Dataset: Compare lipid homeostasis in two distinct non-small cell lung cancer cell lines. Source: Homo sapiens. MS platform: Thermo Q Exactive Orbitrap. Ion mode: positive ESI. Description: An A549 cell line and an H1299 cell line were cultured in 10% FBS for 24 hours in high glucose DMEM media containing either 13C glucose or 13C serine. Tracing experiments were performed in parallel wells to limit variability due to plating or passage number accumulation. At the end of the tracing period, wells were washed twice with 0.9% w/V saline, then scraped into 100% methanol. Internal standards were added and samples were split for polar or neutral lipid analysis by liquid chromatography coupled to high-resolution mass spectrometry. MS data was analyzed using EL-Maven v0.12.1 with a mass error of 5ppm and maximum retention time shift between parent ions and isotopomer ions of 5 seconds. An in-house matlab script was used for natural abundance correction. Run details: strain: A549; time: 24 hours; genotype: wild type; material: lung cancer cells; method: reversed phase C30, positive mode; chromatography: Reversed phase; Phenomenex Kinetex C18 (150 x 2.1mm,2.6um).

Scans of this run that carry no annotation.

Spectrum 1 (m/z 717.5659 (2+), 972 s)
strong (>30%): 384.3254 184.0734 105.0698
medium (5-30%): 417.3474 401.3523 387.3442 386.3398 385.3293 382.3083 372.3245 359.3127 358.3092 355.2993 131.0856 122.0965 117.0696 86.0964 60.0810
weak (<5%): 663.5853 640.5792 402.3563 376.3383

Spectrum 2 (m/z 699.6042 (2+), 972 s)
strong (>30%): 401.3516 384.3255 382.3103 184.0733 105.0698
medium (5-30%): 629.8953 505.4373 485.2061 417.3460 408.1555 400.3197 399.3351 365.2846 358.3108 355.3012 337.1180 144.5583 131.0857 117.0696 100.1126 97.0530 91.9972

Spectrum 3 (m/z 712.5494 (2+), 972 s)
strong (>30%): 184.0733
medium (5-30%): 185.0767 86.0963
weak (<5%): 695.7487 674.6218 505.3235 326.7507 300.4206 277.0005 245.7889 116.8583

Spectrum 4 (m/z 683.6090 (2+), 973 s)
strong (>30%): 647.6353 384.3257 383.3900 382.3869 105.0698 100.1121
medium (5-30%): 620.6168 401.3527 381.3834 367.2993 366.3634 365.3595 355.2996 145.1010 131.0855 117.0699 101.1154
weak (<5%): 364.3568 187.1481 184.0733 122.0963 117.1385

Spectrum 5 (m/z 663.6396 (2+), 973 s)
strong (>30%): 381.3836 100.1120
medium (5-30%): 645.6268 495.2639 364.3562 117.1385
weak (<5%): 439.1999 290.6630 172.4838 144.0797 139.0346 139.0227 91.9908 89.0352 79.5360

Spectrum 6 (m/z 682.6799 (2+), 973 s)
strong (>30%): 646.6317 382.3868 381.3836 100.1120
medium (5-30%): 619.6129 365.3602 364.3565 355.3671 117.1384 101.1153
weak (<5%): 118.1421 83.0855

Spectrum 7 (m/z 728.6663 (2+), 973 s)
strong (>30%): 401.3522 384.3257
medium (5-30%): 665.5964 355.2990 184.0732 145.1008 131.0855 117.0698 105.0698
weak (<5%): 367.3007 201.1635 187.1485 173.1326 159.1168 143.0856 122.0966

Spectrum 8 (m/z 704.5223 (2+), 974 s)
strong (>30%): 385.3288 359.3132 184.0732
medium (5-30%): 641.5875 403.3591 402.3552 401.3517 386.3322 384.3256 377.3412 376.3404 375.3370 360.3160 358.3097 131.0853 106.0730 105.0698 86.0963
weak (<5%): 357.3052 356.3033 122.0964 117.0700

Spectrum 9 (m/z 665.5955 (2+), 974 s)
strong (>30%): 647.6439 383.3988 381.3833 100.1120
medium (5-30%): 384.3244 366.3719 364.3566 117.1384 105.0699
weak (<5%): 382.3865 355.2971 145.1014 131.0850 117.0698 83.0855

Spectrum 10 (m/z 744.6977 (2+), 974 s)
strong (>30%): 401.3518 386.3416 384.3252 105.0698
medium (5-30%): 681.5818 663.5813 631.0754 417.3451 403.3661 399.3357 382.3090 355.2990 243.1750 200.9568 184.0730 173.2409 131.0851 122.0960 120.0812 117.0695 60.0811 59.0490

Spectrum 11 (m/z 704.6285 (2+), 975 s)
strong (>30%): 359.3133 184.0732
medium (5-30%): 641.5882 403.3593 402.3564 386.3320 385.3293 384.3248 377.3440 376.3397 360.3165 358.3098 131.0854 106.0732 105.0699 86.0962
weak (<5%): 704.6307 401.3532 375.3368 356.3019 122.0967 117.0698

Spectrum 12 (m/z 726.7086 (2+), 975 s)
strong (>30%): 645.6267 381.3837 100.1120
medium (5-30%): 543.4391 397.3779 366.3709 364.3559 184.0731 146.9817 117.1382 91.9912
weak (<5%): 676.2008 562.6384 525.8177 432.9171 425.5615 384.3254 383.3941 379.3694 276.9738 84.2866 60.1764

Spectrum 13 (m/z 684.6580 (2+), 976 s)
strong (>30%): 385.3292 384.3258 105.0699
medium (5-30%): 648.6375 402.3571 401.3522 384.3910 383.3897 382.3877 381.3843 366.3654 365.3613 356.3033 355.2991 184.0734 145.1010 132.0888 131.0854 118.0732 117.0697 101.1156 100.1118

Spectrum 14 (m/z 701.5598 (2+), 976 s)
strong (>30%): 401.3523 384.3256
medium (5-30%): 665.5947 367.2992 355.2991 184.0735 145.1012 131.0855 117.0697 105.0698
weak (<5%): 386.3410 353.2834 201.1634 187.1478 173.1328 143.0856 122.0964 120.0809 95.0854

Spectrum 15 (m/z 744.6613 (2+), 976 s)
strong (>30%): 403.3675 401.3530 386.3408 384.3253 105.0698
medium (5-30%): 695.2190 663.5800 643.8411 400.3190 399.3373 382.3066 358.3113 184.0732 159.1166 140.5241 131.0853 122.0964 117.0700 91.9919 88.9387 60.0810 54.2066

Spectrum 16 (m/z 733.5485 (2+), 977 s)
strong (>30%): 184.0733
medium (5-30%): 666.5976 402.3560 401.3531 388.3470 387.3426 386.3368 385.3290 384.3254 105.0699 86.0965
weak (<5%): 697.8693 522.7871 477.9123 404.3682 389.3508 132.0889 131.0851 124.9998 122.0965 117.0699 106.0732

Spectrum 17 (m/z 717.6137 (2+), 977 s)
strong (>30%): 385.3290 384.3257 184.0733 105.0697
medium (5-30%): 663.5799 417.3463 402.3554 401.3526 400.3191 399.3354 387.3442 386.3404 382.3112 372.3251 359.3141 358.3108 131.0855 122.0962 117.0698 86.0964 60.0810
weak (<5%): 376.3385

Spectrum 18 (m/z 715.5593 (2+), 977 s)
strong (>30%): 184.0733
medium (5-30%): 385.3289 105.0700 86.0964 59.0606
weak (<5%): 490.3409 401.3551 387.3419 384.3243 353.6111 338.4984 300.5990 271.7782 216.2720 185.0762 125.0002

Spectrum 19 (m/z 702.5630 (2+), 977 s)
strong (>30%): 401.3522 385.3289 384.3254 358.3098 105.0698
medium (5-30%): 639.5790 402.3548 375.3368 356.3022 355.2980 184.0731 145.1012 131.0855 122.0960 117.0697
weak (<5%): 666.5988 367.2989 201.1636 173.1320 143.0852 132.0885 106.0731

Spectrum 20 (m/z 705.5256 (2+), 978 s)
strong (>30%): 184.0733
medium (5-30%): 387.3339 386.3314 385.3297 360.3162 359.3120 185.0770 105.0697 86.0963
weak (<5%): 642.5988 582.7675 426.1475 404.3580 403.3597 402.3562 384.3248 377.3427 361.3205 358.3110 355.2868 215.4994 106.0734

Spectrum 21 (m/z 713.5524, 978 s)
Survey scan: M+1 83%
strong (>30%): 184.0733
medium (5-30%): 414.3734
weak (<5%): 597.4649 355.8141 187.9341 185.0771 143.8131 124.9999 105.0697 86.0963

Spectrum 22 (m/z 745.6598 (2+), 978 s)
strong (>30%): 401.3526 387.3435 386.3385 385.3297 384.3260 184.0736 105.0697
medium (5-30%): 682.2843 668.6170 665.5923 591.9715 404.3697 403.3661 402.3558 400.3215 355.2997 355.0698 131.0852 122.0963 106.0736 89.1074 72.0806

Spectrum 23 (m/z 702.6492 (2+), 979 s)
strong (>30%): 401.3520 385.3289 384.3255 358.3100 105.0698
medium (5-30%): 666.6010 639.5812 402.3553 375.3369 355.2990 145.1012 131.0855 122.0964 117.0698
weak (<5%): 367.2978 356.3011 201.1637 184.0733 159.1164 143.0855 132.0890 95.0854

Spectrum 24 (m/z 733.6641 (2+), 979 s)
strong (>30%): 184.0732
medium (5-30%): 402.3547 385.3294 384.3257 105.0697 86.0963
weak (<5%): 666.5975 401.3528 388.3462 387.3437 386.3336 356.3022 131.0856 124.9998

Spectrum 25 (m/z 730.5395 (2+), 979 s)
strong (>30%): 386.3412 384.3256 105.0698
medium (5-30%): 667.6111 403.3678 401.3520 355.2985 184.0734 131.0856 122.0964 117.0698 74.0964
weak (<5%): 385.3280 367.3008 201.1637 173.1322 159.1171 145.1009 95.0854

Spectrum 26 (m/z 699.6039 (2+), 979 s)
strong (>30%): 401.3522 384.3278 382.3102 131.0854 105.0700
medium (5-30%): 417.3448 401.7206 400.3175 399.3364 355.2979 344.1911 343.9951 233.9429 226.6541 169.1010 122.0964 120.9083 60.7281 55.3853

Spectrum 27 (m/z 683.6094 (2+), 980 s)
strong (>30%): 647.6351 401.3525 384.3255 382.3871 105.0698
medium (5-30%): 383.3900 381.3832 367.3001 366.3628 365.3600 364.3579 355.2987 173.1317 145.1009 131.0854 117.1385 117.0696 101.1153 100.1120
weak (<5%): 159.1163 143.0854 83.0855

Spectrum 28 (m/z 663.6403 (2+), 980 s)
strong (>30%): 645.6288 381.3835 100.1120
medium (5-30%): 364.3566 117.1385
weak (<5%): 545.3602 495.2632 439.2032 354.2090 173.8569 83.0852

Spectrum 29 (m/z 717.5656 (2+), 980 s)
strong (>30%): 384.3255 184.0733 105.0698
medium (5-30%): 417.3482 404.3718 402.3533 401.3521 400.3187 399.3383 387.3464 386.3405 385.3281 382.3088 372.3263 359.3124 358.3113 355.2985 185.0768 131.0852 122.0964 60.0809
weak (<5%): 117.0697

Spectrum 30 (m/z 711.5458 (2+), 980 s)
strong (>30%): 184.0732
medium (5-30%): 648.6432 185.0768 100.1122 86.0963
weak (<5%): 729.1620 629.6860 383.3994 381.3831 150.2332 144.7178 132.7596 116.0089 89.0543 80.6606 75.7970 60.4353

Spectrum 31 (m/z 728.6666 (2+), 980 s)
strong (>30%): 401.3522 384.3256
medium (5-30%): 665.5966 355.2991 184.0733 145.1007 131.0855 117.0698 105.0698
weak (<5%): 367.2995 215.1789 201.1632 187.1484 173.1324 159.1163 143.0852 122.0966 95.0855

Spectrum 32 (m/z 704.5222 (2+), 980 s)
strong (>30%): 184.0733
medium (5-30%): 403.3575 402.3559 386.3317 385.3290 384.3254 376.3408 360.3167 359.3131 358.3095 106.0731 105.0698 86.0964
weak (<5%): 641.5859 401.3526 387.3369 377.3441 356.3033 131.0855 125.0001 122.0965 117.0698

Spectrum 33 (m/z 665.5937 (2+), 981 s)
strong (>30%): 647.6445 383.3990 381.3835 100.1120
medium (5-30%): 384.3259 366.3727 364.3570 117.1386 83.0854
weak (<5%): 382.3854 294.2780 131.0854 117.0701 105.0698 55.0544

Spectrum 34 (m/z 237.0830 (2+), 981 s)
strong (>30%): 195.0360 116.9679
medium (5-30%): 134.9783
weak (<5%): 237.0828 152.9889

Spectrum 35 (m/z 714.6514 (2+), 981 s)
strong (>30%): 184.0733
medium (5-30%): 401.3532 386.3412 384.3257 358.3093 185.0767 131.0856 105.0699 86.0964
weak (<5%): 643.8137 483.0940 356.3598 174.6345 145.1012 125.0001 117.0699 60.0809 58.0653

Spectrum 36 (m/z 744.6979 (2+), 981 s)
strong (>30%): 401.3533 386.3404 384.3255 184.0731 105.0699
medium (5-30%): 667.6096 663.5781 488.0046 417.3474 403.3680 399.3365 382.3105 355.2990 185.1294 174.8352 145.1006 131.0857 122.0964 117.0697 91.9909 86.0961 60.0810

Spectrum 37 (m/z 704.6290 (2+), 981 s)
strong (>30%): 184.0734
medium (5-30%): 403.3605 402.3551 386.3328 385.3293 384.3255 376.3408 360.3162 359.3129 358.3099 106.0732 105.0699 86.0963
weak (<5%): 704.6369 641.5849 401.3518 377.3432 375.3349 356.3012 131.0856 124.9999 117.0698

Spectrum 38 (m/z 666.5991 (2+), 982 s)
strong (>30%): 648.6470 384.4023 383.3985 382.3869 381.3832 100.1121
medium (5-30%): 385.3276 367.3755 366.3718 365.3608 364.3575 117.1386 101.1153
weak (<5%): 697.3339 384.3228 202.5954 165.8681 117.0695 105.0699 83.0851 81.0698 55.0543

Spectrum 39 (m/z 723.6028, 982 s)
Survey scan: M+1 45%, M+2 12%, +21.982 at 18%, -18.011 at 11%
strong (>30%): 723.5995 184.0733
medium (5-30%): 540.4753 91.9916 86.0962
weak (<5%): 402.2237 354.8209 338.9817 96.8603 88.9178

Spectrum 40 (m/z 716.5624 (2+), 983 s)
strong (>30%): 401.3529 386.3411 384.3254 358.3099 184.0733 105.0697
medium (5-30%): 639.5821 403.3672 375.3378 372.3248 367.3008 355.2973 185.0762 131.0853 122.0964 117.0697 86.0963 60.0809
weak (<5%): 696.1853 389.3506 145.1010 124.9995

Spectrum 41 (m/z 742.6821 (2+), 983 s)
strong (>30%): 384.3253 184.0731
medium (5-30%): 484.7599 401.3515 386.3432 355.3011 350.3224 185.0768 131.0850 117.0696 105.0698 104.7504 100.1123 86.0959 70.7608 68.8361 60.3146 60.0808 58.0653 54.7236

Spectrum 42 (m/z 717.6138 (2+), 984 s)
strong (>30%): 384.3264 184.0733 105.0698
medium (5-30%): 417.3461 402.3527 401.3535 399.3344 387.3454 386.3417 385.3298 382.3103 372.3257 359.3134 358.3129 131.0858 122.0961 117.0700 86.0963 60.0809
weak (<5%): 373.3275 355.3004 106.0730

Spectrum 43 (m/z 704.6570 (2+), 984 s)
strong (>30%): 184.0733
medium (5-30%): 402.3546 386.3324 385.3286 384.3258 360.3165 359.3132 358.3094 105.0699 86.0964
weak (<5%): 641.5898 403.3600 401.3526 387.3355 377.3414 376.3394 375.3371 357.3045 131.0854 124.9996 106.0732

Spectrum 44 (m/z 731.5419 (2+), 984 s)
strong (>30%): 387.3445 386.3411 385.3290 384.3254 184.0733 105.0698
medium (5-30%): 668.6185 404.3703 403.3678 402.3551 401.3524 356.3024 355.2993 185.0768 145.1011 131.0855 122.0963 117.0698 106.0731 74.0964
weak (<5%): 187.1481 132.0886

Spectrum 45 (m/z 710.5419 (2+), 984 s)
strong (>30%): 184.0733
medium (5-30%): 674.6599 647.6412 383.3980 381.3837 100.1122 86.0966
weak (<5%): 528.5038 513.9713 505.5878 410.4155 408.0702 382.3838 364.3604 358.3071 185.0761 174.2704 124.9997 74.0973

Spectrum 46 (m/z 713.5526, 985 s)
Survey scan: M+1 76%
strong (>30%): 184.0734
medium (5-30%): 414.3723 185.0765 86.0964
weak (<5%): 384.3275 272.2635 105.0696 60.0810

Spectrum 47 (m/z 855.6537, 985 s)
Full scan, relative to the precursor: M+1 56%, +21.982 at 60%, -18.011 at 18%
strong (>30%): 271.3122
medium (5-30%): 513.5370 289.3243 259.3118
weak (<5%): 646.4708 495.5263 302.0940 184.0746 103.0456

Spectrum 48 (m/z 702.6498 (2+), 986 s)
strong (>30%): 401.3521 385.3289 384.3255 358.3099 105.0697
medium (5-30%): 666.6010 639.5802 402.3556 375.3365 356.3030 355.2990 145.1008 131.0854 122.0962 117.0698
weak (<5%): 367.2999 215.1788 201.1635 187.1479 159.1165 106.0730 95.0852

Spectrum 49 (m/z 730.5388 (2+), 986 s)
strong (>30%): 386.3410 384.3255 105.0698
medium (5-30%): 667.6107 403.3671 401.3520 385.3271 355.2988 184.0732 131.0854 122.0964 117.0696
weak (<5%): 402.3572 367.2980 145.1008 143.0851 86.0964 74.0965

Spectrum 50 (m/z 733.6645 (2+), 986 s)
strong (>30%): 184.0732
medium (5-30%): 402.3560 385.3296 384.3258 105.0698 86.0963
weak (<5%): 666.5981 401.3506 388.3488 387.3409 131.0855 124.9995 117.0696

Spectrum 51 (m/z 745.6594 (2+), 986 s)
strong (>30%): 401.3561 384.3256 184.0731 105.0699
medium (5-30%): 682.5859 665.5946 404.3721 402.3533 400.3265 387.3439 386.3397 385.3275 214.3859 194.3620 131.0855 122.0963 117.0702 106.0734 89.1075 86.0966 72.0809 60.0807

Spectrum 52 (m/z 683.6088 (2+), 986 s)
strong (>30%): 401.3523 384.3257
medium (5-30%): 647.6365 383.3903 382.3867 381.3836 365.3595 355.2988 145.1010 131.0854 117.0697 105.0698 100.1120
weak (<5%): 665.5927 367.2998 366.3634 364.3592 187.1481 159.1168 122.0962 101.1154 95.0853

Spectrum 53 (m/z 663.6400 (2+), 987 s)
strong (>30%): 381.3835 100.1120
medium (5-30%): 645.6283 364.3569 117.1386
weak (<5%): 495.2690 83.0856

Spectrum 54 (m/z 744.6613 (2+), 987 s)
strong (>30%): 401.3519 386.3411 384.3253 184.0730 105.0697
medium (5-30%): 681.5872 667.6115 403.3677 399.3378 382.3089 355.2990 200.6100 185.0769 145.1021 143.0851 131.0854 122.0963 121.4967 117.0698 103.0874 86.0967 60.0808

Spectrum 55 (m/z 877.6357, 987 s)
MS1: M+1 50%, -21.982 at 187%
strong (>30%): 877.6307 195.0359 116.9683
medium (5-30%): 541.0071 328.2411 269.2111 110.9820

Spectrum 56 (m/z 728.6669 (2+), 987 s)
strong (>30%): 401.3522 384.3257
medium (5-30%): 665.5968 355.2990 145.1013 131.0855 117.0698 105.0698
weak (<5%): 367.2998 201.1633 187.1485 184.0734 173.1324 159.1167 143.0856 122.0965

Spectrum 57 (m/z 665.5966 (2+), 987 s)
strong (>30%): 647.6440 383.3988 381.3835 100.1120
medium (5-30%): 384.3259 382.3882 366.3723 364.3569 131.0855 117.1385 83.0853
weak (<5%): 629.6381 401.3509 355.3002 145.1010 117.0700 105.0698 95.0854 91.9915 81.0698 55.0545

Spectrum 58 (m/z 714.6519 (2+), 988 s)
strong (>30%): 384.3257 184.0733
medium (5-30%): 415.3735 401.3535 386.3431 358.3098 355.2994 185.0771 131.0856 117.0696 105.0699 86.0963 58.0652
weak (<5%): 358.0906 305.8120 288.2067 215.1810 152.7462 143.0858 135.2357 122.0960 121.1405

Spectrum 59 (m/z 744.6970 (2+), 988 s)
strong (>30%): 401.3524 386.3411 384.3251 184.0731 105.0698
medium (5-30%): 698.0803 681.5892 663.5780 417.3463 403.3682 400.3615 399.3370 382.3106 355.2980 143.0853 131.0854 122.0964 117.0694 91.9912 86.0965 60.0809 59.0606

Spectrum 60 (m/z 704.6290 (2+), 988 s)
strong (>30%): 184.0733
medium (5-30%): 704.6350 403.3588 402.3572 386.3317 385.3286 384.3271 376.3406 360.3171 359.3132 358.3098 105.0697 86.0963
weak (<5%): 641.5887 401.3513 387.3342 377.3412 356.3026 131.0855 124.9997 117.0699 106.0731
